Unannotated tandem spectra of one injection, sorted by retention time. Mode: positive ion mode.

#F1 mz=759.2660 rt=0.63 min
strong (>30%): 283.0697
medium (5-30%): 261.0878 521.1678
weak (<5%): 284.0731 543.1501

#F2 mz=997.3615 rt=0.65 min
strong (>30%): 283.0697 521.1682
medium (5-30%): 261.0879 543.1503
weak (<5%): 239.1059 284.0732 499.1867 522.1706

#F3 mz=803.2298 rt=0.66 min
strong (>30%): 283.0697 543.1503
medium (5-30%): 239.1059 803.2309
weak (<5%): 175.1189 261.0878 284.0733 544.1528

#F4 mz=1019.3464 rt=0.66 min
strong (>30%): 283.0697 543.1503
medium (5-30%): 239.1059 261.0878 521.1561 544.1529
weak (<5%): 284.0731 499.1797 781.2415 803.2306

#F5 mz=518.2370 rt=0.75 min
strong (>30%): 239.1060 262.1285
medium (5-30%): 118.0862 216.1231 234.1336 244.1179 261.0879 263.1319 280.1391
weak (<5%): 127.0389 130.0863 131.1178 198.1125 240.1100 261.0751 283.0699 499.1743 500.1759

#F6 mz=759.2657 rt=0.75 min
strong (>30%): 283.0698
medium (5-30%): 261.0879 521.1683
weak (<5%): 284.0732 543.1502

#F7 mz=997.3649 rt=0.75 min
strong (>30%): 283.0697 521.1683
medium (5-30%): 261.0879 543.1503
weak (<5%): 239.1058 284.0732 499.1868 522.1710

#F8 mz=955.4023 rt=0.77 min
strong (>30%): 239.1059
medium (5-30%): 240.1095 241.1015 477.2046
weak (<5%): 131.1178 261.0877 478.2074 479.2016

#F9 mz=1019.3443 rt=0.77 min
strong (>30%): 283.0699 543.1505
medium (5-30%): 239.1060 261.0879 521.1567 544.1533
weak (<5%): 262.0912 284.0734 499.1826 781.2441 803.2308

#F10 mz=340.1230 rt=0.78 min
strong (>30%): 239.1059 261.0753
medium (5-30%): 131.1179 240.1097 262.0769 279.0859 280.0878 283.0697 302.1018
weak (<5%): 263.0717 281.0827 303.1038

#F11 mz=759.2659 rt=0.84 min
strong (>30%): 283.0697
medium (5-30%): 261.0878 521.1682
weak (<5%): 239.1058 284.0731 543.1501

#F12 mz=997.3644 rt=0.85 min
strong (>30%): 283.0697 521.1682
medium (5-30%): 261.0879 543.1503
weak (<5%): 239.1059 284.0731 499.1866 522.1711

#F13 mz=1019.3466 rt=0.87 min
strong (>30%): 283.0698 543.1505
medium (5-30%): 239.1060 261.0879 284.0734 521.1565 544.1534
weak (<5%): 499.1839 522.1584 781.2432 803.2313

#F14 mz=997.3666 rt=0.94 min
strong (>30%): 283.0698 521.1685
medium (5-30%): 261.0880
weak (<5%): 239.1060 284.0732 499.1869 522.1713 543.1505

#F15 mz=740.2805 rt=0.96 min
strong (>30%): 261.0880 263.0827
medium (5-30%): 262.0915 501.1827
weak (<5%): 264.0864 499.1869 500.1902 502.1835

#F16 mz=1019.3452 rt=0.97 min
strong (>30%): 283.0698 543.1505
medium (5-30%): 239.1059 261.0879 521.1567
weak (<5%): 284.0732 499.1853 544.1534 781.2424 803.2303

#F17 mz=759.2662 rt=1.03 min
strong (>30%): 283.0697
medium (5-30%): 261.0879 521.1679
weak (<5%): 239.1059 284.0731 543.1503

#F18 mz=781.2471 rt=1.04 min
strong (>30%): 283.0698 543.1505
medium (5-30%): 261.0879
weak (<5%): 239.1059 284.0733 521.1559 544.1531

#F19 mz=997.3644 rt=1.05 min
strong (>30%): 283.0698 521.1684
medium (5-30%): 261.0879
weak (<5%): 239.1060 284.0734 499.1872 522.1714 543.1503

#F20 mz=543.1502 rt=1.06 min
strong (>30%): 283.0699
medium (5-30%): 261.0879 284.0734 543.1504
weak (<5%): 304.1000

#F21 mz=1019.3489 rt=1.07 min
strong (>30%): 261.0878 283.0698 543.1503
medium (5-30%): 239.1060 499.1849 521.1561 544.1533
weak (<5%): 262.0913 284.0735 781.2418

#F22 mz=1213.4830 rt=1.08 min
strong (>30%): 261.0879 499.1868
medium (5-30%): 239.1059
weak (<5%): 262.0913 283.0697 500.1915

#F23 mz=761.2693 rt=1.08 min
strong (>30%): 283.0698
medium (5-30%): 239.1059 261.0878 284.0732 285.0641 521.1682 522.1702 523.1606
weak (<5%): 262.0914 263.0828 543.1507

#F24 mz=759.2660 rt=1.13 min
strong (>30%): 283.0698
medium (5-30%): 261.0879 521.1678
weak (<5%): 239.1059 284.0732 543.1503

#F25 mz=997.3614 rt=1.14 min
strong (>30%): 283.0698 521.1684
medium (5-30%): 261.0879
weak (<5%): 239.1059 284.0734 499.1866 522.1716 543.1503

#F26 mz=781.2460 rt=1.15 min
strong (>30%): 283.0699 543.1505
medium (5-30%): 261.0879 544.1536
weak (<5%): 239.1060 284.0732 499.1754 521.1561

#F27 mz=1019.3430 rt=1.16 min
strong (>30%): 261.0879 283.0698 543.1505
medium (5-30%): 239.1060 499.1822 521.1556 544.1530
weak (<5%): 175.1190 262.0912 284.0736 391.0454 781.2413

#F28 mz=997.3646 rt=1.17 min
strong (>30%): 283.0698 521.1683
medium (5-30%): 239.1059 261.0879
weak (<5%): 284.0733 499.1867 522.1713 543.1503

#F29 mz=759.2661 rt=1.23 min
strong (>30%): 283.0699
medium (5-30%): 239.1060 261.0880 521.1677
weak (<5%): 284.0734 543.1505

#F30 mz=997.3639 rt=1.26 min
strong (>30%): 283.0698 521.1683
medium (5-30%): 239.1058 261.0879
weak (<5%): 284.0735 499.1865 522.1709 543.1500

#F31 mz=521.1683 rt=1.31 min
strong (>30%): 283.0697
medium (5-30%): 239.1059 261.0878
weak (<5%): 246.0971 264.1076 284.0731

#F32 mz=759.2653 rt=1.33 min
strong (>30%): 283.0698
medium (5-30%): 239.1059 261.0879 521.1675
weak (<5%): 284.0732 522.1707 543.1506

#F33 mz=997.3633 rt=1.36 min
strong (>30%): 283.0698 521.1684
medium (5-30%): 239.1059 261.0879
weak (<5%): 284.0731 499.1863 522.1708 543.1501

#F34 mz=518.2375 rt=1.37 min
strong (>30%): 239.1060 262.1285
medium (5-30%): 118.0862 216.1231 234.1335 244.1180 261.0878 263.1320 280.1390
weak (<5%): 130.0863 131.1180 198.1122 240.1097 261.0753 499.1738 501.1639

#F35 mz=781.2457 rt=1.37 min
strong (>30%): 261.0879 283.0698 543.1505
medium (5-30%): 239.1058 521.1553
weak (<5%): 262.0909 284.0733 499.1772 500.1775 544.1519

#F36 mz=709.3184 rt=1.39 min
strong (>30%): 471.2183
medium (5-30%): 164.1068 212.1281 225.1229 230.1387 246.1333 261.0877 283.0700 290.1230 369.1665 417.1867 435.1970 453.2078 472.2221
weak (<5%): 128.0705 130.0861 194.1170 228.1230 239.1057 272.1130 273.1440 274.1284 291.1547 307.1647 309.1658 387.1757 436.1990 454.2104

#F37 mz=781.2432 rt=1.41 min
strong (>30%): 261.0878 283.0697 543.1504
medium (5-30%): 239.1059 521.1556 544.1543
weak (<5%): 262.0909 284.0729 499.1811

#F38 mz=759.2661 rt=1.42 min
strong (>30%): 283.0699
medium (5-30%): 239.1059 261.0880 521.1678
weak (<5%): 284.0733 522.1677 543.1508

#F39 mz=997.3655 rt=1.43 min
strong (>30%): 283.0698 521.1684
medium (5-30%): 239.1059 261.0878
weak (<5%): 284.0735 499.1866 522.1719 543.1509

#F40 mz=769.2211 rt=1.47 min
strong (>30%): 293.0251 531.1235
medium (5-30%): 239.1059 261.0879 283.0697 334.0519 530.1163 532.1266
weak (<5%): 157.1336 292.0172 294.0279 499.1763

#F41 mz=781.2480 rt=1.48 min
strong (>30%): 261.0879 283.0698 543.1506
medium (5-30%): 239.1060 521.1563
weak (<5%): 262.0910 284.0730 287.0841 391.0445 499.1762 544.1526

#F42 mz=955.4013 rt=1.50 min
strong (>30%): 239.1060
medium (5-30%): 240.1097 241.1012 477.2049
weak (<5%): 131.1179 261.0877 478.2075 479.2024

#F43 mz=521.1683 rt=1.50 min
strong (>30%): 283.0699
medium (5-30%): 239.1060 261.0879
weak (<5%): 264.1078 284.0732

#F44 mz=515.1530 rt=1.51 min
strong (>30%): 277.0521 295.0636 515.1514
medium (5-30%): 277.0628 318.0796
weak (<5%): 104.1024 112.8457 130.0495 175.9624 239.1058 261.0756 261.0875 277.0838 278.0537 278.0670 293.0240 296.0663 319.0829 335.0112 387.8731 438.6902 497.1430

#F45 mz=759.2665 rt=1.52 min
strong (>30%): 283.0698
medium (5-30%): 239.1059 261.0879 521.1680
weak (<5%): 284.0734 543.1500

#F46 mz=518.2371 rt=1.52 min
strong (>30%): 239.1059 262.1284
medium (5-30%): 118.0862 216.1231 234.1337 244.1179 261.0878 263.1320 280.1390 499.1736
weak (<5%): 127.0389 130.0863 131.1178 198.1123 240.1098 261.0751 501.1626

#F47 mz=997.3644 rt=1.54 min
strong (>30%): 283.0698 521.1686
medium (5-30%): 239.1059 261.0880
weak (<5%): 284.0735 499.1869 522.1714 543.1506

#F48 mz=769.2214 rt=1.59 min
strong (>30%): 293.0252 531.1237
medium (5-30%): 239.1060 261.0879 283.0696 530.1161 532.1269
weak (<5%): 294.0279 310.0283 334.0522 521.1672

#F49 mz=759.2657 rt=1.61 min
strong (>30%): 283.0698
medium (5-30%): 239.1059 261.0879 521.1680
weak (<5%): 284.0734 522.1711

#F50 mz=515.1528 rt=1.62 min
strong (>30%): 515.1514
medium (5-30%): 277.0521 277.0627 295.0634 318.0794
weak (<5%): 157.1338 175.1937 211.0718 239.1061 261.0878 278.0549 293.0247 296.0656 367.6779 465.7317 492.8798 497.1409

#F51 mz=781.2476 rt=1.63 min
strong (>30%): 261.0879 283.0698 543.1506
medium (5-30%): 239.1058
weak (<5%): 262.0914 284.0730 305.0944 499.1771 521.1543 544.1543

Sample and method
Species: Mus musculus
Mass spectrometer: Q Exactive
Preparation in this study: Culture extracted with methanol-water (1:1), fractionated by C18 reversed-phase chromatography; fractions analysed on Q Exactive, ESI positive, C18 column, sulfadimethoxine internal standard.
Sample: material: primary neuronal culture; extract: methanol-water (1:1), C18 fractions; method: Q Exactive, C18 reverse phase, ESI positive, data-dependent MS/MS
Title: Mice neuronal culture C18-collected fractions
Accession: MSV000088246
